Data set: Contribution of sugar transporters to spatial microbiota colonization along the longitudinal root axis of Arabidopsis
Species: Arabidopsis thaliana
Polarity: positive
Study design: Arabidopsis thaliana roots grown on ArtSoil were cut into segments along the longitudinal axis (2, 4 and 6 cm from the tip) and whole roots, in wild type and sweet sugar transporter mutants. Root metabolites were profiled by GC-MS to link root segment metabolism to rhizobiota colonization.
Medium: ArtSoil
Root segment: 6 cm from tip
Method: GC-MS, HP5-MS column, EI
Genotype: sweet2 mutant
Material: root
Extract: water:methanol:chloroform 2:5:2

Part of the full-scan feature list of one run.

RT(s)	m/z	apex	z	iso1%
497	73.1	1.0e5	1	9
497	117.1	5.6e4	1	12
497	116.1	2.6e4	-	-
497	103.0	1.3e4	1	14
497	131.1	7.8e4	1	12
499	179.0	1.1e5	1	14
499	105.0	5.9e4	-	-
499	135.0	5.2e4	1	17
499	77.0	3.8e4	-	-
505	175.1	3.8e5	1	14
505	190.2	6.8e4	1	18
505	91.0	1.7e4	1	10
505	65.0	1.3e4	-	-
507	71.1	1.4e4	-	-
507	85.1	1.9e4	1	14
507	132.0	1.3e4	-	-
508	201.1	3.8e4	1	18
508	73.0	3.7e4	-	-
508	117.0	2.6e4	1	12
510	131.1	3.1e4	-	-
511	84.1	2.3e4	-	-
514	174.1	3.7e5	1	18
514	73.1	9.0e4	1	9
514	100.0	4.2e4	1	13
514	86.0	3.7e4	1	14
514	133.0	1.6e4	-	-
514	262.1	1.3e4	1	29
517	158.1	4.7e4	1	14
518	71.1	3.4e4	-	-
518	85.1	2.6e4	1	11
519	103.0	5.7e4	-	-
519	218.1	3.4e4	1	25
519	204.1	1.5e4	-	-
519	87.0	1.5e4	-	-
519	147.1	3.5e5	1	15
519	205.1	1.5e5	1	21
519	117.0	6.6e4	1	15
519	299.1	7.1e6	1	29
519	73.1	1.3e6	1	9
519	283.0	4.6e5	1	24
519	207.0	3.9e5	1	21
519	133.0	3.0e5	1	17
519	193.0	2.7e5	1	19
519	191.0	2.2e5	1	21
519	225.0	1.9e5	1	18
519	211.0	1.8e5	1	15
519	135.0	1.1e5	1	13
519	131.0	8.8e4	1	18
519	189.0	6.7e4	1	23
519	151.0	6.3e4	1	11
519	227.0	6.1e4	1	16
519	221.1	5.2e4	1	25
519	77.0	4.7e4	-	-
519	115.0	4.6e4	-	-
519	119.0	4.2e4	-	-
519	181.0	3.8e4	1	13
519	177.0	3.5e4	-	-
519	179.0	3.0e4	1	23
519	121.0	2.7e4	1	11
519	105.0	2.2e4	-	-
519	163.0	1.7e4	1	20
519	166.9	1.4e4	1	16
519	61.0	1.3e4	1	10
520	314.1	1.5e6	1	26
520	269.0	5.6e4	1	22
520	165.0	2.7e4	1	21
520	253.0	2.6e4	1	21
520	267.0	2.5e4	1	25
520	255.0	1.9e4	1	24
524	173.0	1.6e4	1	14
524	131.0	1.4e4	-	-
528	183.0	1.7e4	-	-
532	158.1	3.0e4	1	15
540	117.0	1.3e4	-	-
540	112.0	1.3e4	1	16
541	174.1	3.5e4	1	18
542	147.1	1.3e5	1	16
542	73.1	3.5e4	1	12
542	247.1	1.4e4	-	-
545	341.0	1.5e5	1	32
545	73.1	9.0e4	1	9
545	429.1	7.3e4	1	43
545	325.0	3.1e4	1	32
548	71.1	1.3e4	-	-
548	131.0	1.3e4	1	14
567	221.1	1.6e4	1	24
570	215.1	5.1e4	1	17
570	132.0	1.4e4	-	-
570	73.1	6.7e4	1	10
570	115.1	5.2e5	1	9
570	145.1	5.1e5	1	9
570	97.1	5.1e5	1	9
570	127.1	2.9e5	-	-
570	129.1	2.0e5	1	10
570	69.1	1.6e5	-	-
570	111.1	1.1e5	1	10
570	128.1	1.0e5	-	-
570	109.1	1.0e5	-	-
570	72.1	7.1e4	-	-
570	71.1	6.6e4	-	-
